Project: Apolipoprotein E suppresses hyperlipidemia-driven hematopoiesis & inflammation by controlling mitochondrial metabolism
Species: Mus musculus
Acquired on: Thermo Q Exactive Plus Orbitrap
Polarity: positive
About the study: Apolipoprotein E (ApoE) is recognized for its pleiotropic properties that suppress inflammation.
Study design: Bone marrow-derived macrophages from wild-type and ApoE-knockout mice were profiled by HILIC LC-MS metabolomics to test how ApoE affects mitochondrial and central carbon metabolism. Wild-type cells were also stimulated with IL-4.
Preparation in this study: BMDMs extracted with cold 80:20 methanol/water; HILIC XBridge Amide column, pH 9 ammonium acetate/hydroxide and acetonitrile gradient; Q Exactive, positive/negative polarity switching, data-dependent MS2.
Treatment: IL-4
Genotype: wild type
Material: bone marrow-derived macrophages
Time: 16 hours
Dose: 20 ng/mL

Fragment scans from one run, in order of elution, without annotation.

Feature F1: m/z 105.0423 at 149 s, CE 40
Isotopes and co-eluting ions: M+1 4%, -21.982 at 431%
m/z (Th)  norm. int. [%]
64.0159  100
78.6361  40
93.6843  37
96.3494  36

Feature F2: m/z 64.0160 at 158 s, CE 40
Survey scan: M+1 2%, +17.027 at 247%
m/z (Th)  norm. int. [%]
54.7247  99
56.9538  99
58.3321  100

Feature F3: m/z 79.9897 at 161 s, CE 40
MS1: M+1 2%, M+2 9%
m/z (Th)  norm. int. [%]
54.5046  88
61.5451  100
63.2412  87

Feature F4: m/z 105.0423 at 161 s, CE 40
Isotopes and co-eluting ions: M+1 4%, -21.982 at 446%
m/z (Th)  norm. int. [%]
62.3758  46
64.0161  100
65.4990  48
65.6103  49
72.6841  45
80.5835  44
99.7255  51

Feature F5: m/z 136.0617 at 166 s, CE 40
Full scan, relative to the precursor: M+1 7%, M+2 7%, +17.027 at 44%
m/z (Th)  norm. int. [%]
54.0716  2
136.0617  100

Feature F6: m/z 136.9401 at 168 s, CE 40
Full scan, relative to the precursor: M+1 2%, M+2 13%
m/z (Th)  norm. int. [%]
66.8451  90
72.3576  100
77.1017  97
97.8217  99

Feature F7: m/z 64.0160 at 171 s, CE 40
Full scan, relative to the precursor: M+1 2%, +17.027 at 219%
m/z (Th)  norm. int. [%]
50.5078  100

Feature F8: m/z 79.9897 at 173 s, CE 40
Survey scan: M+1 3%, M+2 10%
m/z (Th)  norm. int. [%]
64.7447  98
69.1686  100

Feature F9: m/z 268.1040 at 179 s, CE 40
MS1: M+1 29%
m/z (Th)  norm. int. [%]
90.8982  3
98.9844  17
100.0759  3
136.0618  100

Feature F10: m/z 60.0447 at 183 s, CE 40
m/z (Th)  norm. int. [%]
51.8481  79
52.8716  100
53.4600  77
53.8968  85
55.2848  85

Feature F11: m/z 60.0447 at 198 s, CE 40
m/z (Th)  norm. int. [%]
50.6234  100

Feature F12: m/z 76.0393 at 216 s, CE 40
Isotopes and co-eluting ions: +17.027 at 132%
m/z (Th)  norm. int. [%]
59.0586  100

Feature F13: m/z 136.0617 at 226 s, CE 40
m/z (Th)  norm. int. [%]
74.8881  3
136.0618  100

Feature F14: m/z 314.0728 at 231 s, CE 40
m/z (Th)  norm. int. [%]
55.0362  70
101.7704  84
169.2419  100

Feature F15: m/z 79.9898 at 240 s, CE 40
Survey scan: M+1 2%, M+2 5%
m/z (Th)  norm. int. [%]
55.6331  79
57.6927  100
61.7941  85
66.4472  84
67.1758  86
76.8043  94

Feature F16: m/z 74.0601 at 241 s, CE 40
m/z (Th)  norm. int. [%]
58.0654  100
60.4775  41

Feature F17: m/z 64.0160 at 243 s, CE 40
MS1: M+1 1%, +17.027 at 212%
m/z (Th)  norm. int. [%]
51.9354  100

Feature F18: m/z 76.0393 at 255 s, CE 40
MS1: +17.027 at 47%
m/z (Th)  norm. int. [%]
50.6405  24
53.1702  23
58.0654  100
59.9608  28
69.6918  27

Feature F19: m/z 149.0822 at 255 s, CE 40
m/z (Th)  norm. int. [%]
107.9669  42
108.0446  70
126.0552  29
149.0823  100

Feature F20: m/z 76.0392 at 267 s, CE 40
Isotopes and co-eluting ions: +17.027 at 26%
m/z (Th)  norm. int. [%]
50.1550  20
58.0654  100
60.5892  21
62.1481  21

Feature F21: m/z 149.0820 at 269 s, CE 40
m/z (Th)  norm. int. [%]
93.0704  10
107.9669  33
108.0444  45
108.0557  15
145.0921  9
149.0824  100

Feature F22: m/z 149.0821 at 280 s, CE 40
m/z (Th)  norm. int. [%]
89.1198  8
107.9668  23
108.0445  19
149.0824  100

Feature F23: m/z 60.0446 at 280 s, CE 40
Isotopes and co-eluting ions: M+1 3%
m/z (Th)  norm. int. [%]
50.2214  88
55.3773  96
57.2977  100

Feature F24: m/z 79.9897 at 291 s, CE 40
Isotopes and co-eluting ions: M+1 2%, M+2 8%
m/z (Th)  norm. int. [%]
69.1891  100

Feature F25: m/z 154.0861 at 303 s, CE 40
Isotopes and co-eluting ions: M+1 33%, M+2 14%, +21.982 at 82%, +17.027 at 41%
m/z (Th)  norm. int. [%]
50.0749  8
95.0604  14
136.0763  13
154.0864  100

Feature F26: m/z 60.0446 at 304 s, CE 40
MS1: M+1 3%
m/z (Th)  norm. int. [%]
55.2975  100
56.5860  97
58.4731  94

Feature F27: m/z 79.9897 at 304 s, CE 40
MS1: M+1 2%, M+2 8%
m/z (Th)  norm. int. [%]
55.6267  100
57.2788  90
60.5147  91

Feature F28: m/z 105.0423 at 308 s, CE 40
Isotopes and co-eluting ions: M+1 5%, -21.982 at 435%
m/z (Th)  norm. int. [%]
64.0160  100
85.9911  46

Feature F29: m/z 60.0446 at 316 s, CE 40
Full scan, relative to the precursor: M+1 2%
m/z (Th)  norm. int. [%]
54.0799  100

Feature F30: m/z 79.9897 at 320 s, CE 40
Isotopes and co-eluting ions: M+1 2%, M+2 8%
m/z (Th)  norm. int. [%]
54.7852  88
57.4398  84
58.1937  89
66.9982  100

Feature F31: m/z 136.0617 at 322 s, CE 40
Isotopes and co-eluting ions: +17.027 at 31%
m/z (Th)  norm. int. [%]
65.0651  2
136.0618  100

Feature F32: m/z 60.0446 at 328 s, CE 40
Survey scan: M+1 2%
m/z (Th)  norm. int. [%]
55.5839  100

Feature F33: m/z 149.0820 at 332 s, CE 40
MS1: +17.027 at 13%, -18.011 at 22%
m/z (Th)  norm. int. [%]
63.0401  12
108.0445  29
135.1286  13
149.0823  100

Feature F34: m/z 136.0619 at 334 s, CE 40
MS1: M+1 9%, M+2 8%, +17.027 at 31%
m/z (Th)  norm. int. [%]
76.0265  2
136.0619  100

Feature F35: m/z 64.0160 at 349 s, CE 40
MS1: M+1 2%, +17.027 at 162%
m/z (Th)  norm. int. [%]
53.2393  100

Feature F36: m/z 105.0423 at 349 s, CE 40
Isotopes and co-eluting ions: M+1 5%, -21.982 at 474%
m/z (Th)  norm. int. [%]
60.3727  31
62.0603  43
64.0159  100
75.1537  31
96.0654  38

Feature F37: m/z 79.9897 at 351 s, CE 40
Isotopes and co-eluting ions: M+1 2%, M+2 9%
m/z (Th)  norm. int. [%]
63.0370  99
76.6423  100

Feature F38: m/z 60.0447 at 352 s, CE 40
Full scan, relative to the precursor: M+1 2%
m/z (Th)  norm. int. [%]
51.6530  100

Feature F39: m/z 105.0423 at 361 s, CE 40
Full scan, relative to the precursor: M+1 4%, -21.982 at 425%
m/z (Th)  norm. int. [%]
59.0656  21
64.0160  100
92.9001  27

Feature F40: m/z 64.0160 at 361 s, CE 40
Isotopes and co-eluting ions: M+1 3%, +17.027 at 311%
m/z (Th)  norm. int. [%]
54.5885  83
58.1380  92
59.6766  95
60.2445  100

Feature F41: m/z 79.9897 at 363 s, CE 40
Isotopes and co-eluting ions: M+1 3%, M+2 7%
m/z (Th)  norm. int. [%]
51.4589  67
54.5720  81
57.2455  70
71.3527  100

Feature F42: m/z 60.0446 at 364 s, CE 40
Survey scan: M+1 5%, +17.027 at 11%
m/z (Th)  norm. int. [%]
51.3216  90
53.1739  100

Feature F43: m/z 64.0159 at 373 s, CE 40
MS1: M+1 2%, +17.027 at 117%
m/z (Th)  norm. int. [%]
50.5055  100
50.8962  85
53.1583  88

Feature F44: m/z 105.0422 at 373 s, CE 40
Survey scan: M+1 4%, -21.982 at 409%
m/z (Th)  norm. int. [%]
57.6504  29
61.1437  25
64.0159  100
80.2997  28

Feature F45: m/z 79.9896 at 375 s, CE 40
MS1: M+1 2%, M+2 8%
m/z (Th)  norm. int. [%]
69.0986  87
70.6088  100

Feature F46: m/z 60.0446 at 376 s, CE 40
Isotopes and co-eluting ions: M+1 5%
m/z (Th)  norm. int. [%]
56.3743  100
57.5630  98

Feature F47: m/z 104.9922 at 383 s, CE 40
m/z (Th)  norm. int. [%]
54.9121  23
62.0603  22
64.0160  100
72.1300  27
74.6686  20
97.4529  25

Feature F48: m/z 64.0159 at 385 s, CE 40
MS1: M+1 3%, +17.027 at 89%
m/z (Th)  norm. int. [%]
55.0285  91
58.4163  100

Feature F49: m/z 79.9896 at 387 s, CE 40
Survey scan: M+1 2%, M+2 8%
m/z (Th)  norm. int. [%]
53.0072  86
56.1953  78
56.2833  81
65.6833  100

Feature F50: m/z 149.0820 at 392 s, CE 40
m/z (Th)  norm. int. [%]
73.9198  11
88.9780  19
108.0444  25
149.0819  100

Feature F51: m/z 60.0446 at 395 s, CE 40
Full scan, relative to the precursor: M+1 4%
m/z (Th)  norm. int. [%]
60.0446  100

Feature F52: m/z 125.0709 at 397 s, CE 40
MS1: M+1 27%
m/z (Th)  norm. int. [%]
53.5784  8
54.5715  9
59.1980  10
76.3421  10
85.0513  13
108.0445  100

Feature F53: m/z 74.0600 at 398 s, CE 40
m/z (Th)  norm. int. [%]
58.0654  100
62.9054  20
71.3201  22

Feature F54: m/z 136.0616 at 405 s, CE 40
m/z (Th)  norm. int. [%]
136.0214  3
136.0619  100
136.0869  5
136.1122  4

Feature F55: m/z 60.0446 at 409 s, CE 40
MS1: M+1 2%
m/z (Th)  norm. int. [%]
58.2843  100

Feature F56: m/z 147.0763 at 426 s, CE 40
m/z (Th)  norm. int. [%]
53.9903  1
55.9262  1
64.9274  26
84.0808  6
101.1163  1
105.9536  4
123.9644  100

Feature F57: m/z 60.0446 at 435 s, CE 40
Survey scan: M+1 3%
m/z (Th)  norm. int. [%]
53.0519  92
57.0753  90
57.0933  100

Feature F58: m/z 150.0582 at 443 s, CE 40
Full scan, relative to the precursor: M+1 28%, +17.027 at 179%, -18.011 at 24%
m/z (Th)  norm. int. [%]
56.0498  100
61.0109  38
104.0528  47
108.0809  25
133.0316  64

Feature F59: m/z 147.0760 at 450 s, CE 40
m/z (Th)  norm. int. [%]
60.0811  15
64.9274  26
88.0442  12
105.9538  9
123.9644  100
129.1066  2
133.9607  2

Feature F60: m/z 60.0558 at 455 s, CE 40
m/z (Th)  norm. int. [%]
60.0447  33
60.0559  100
60.0811  30
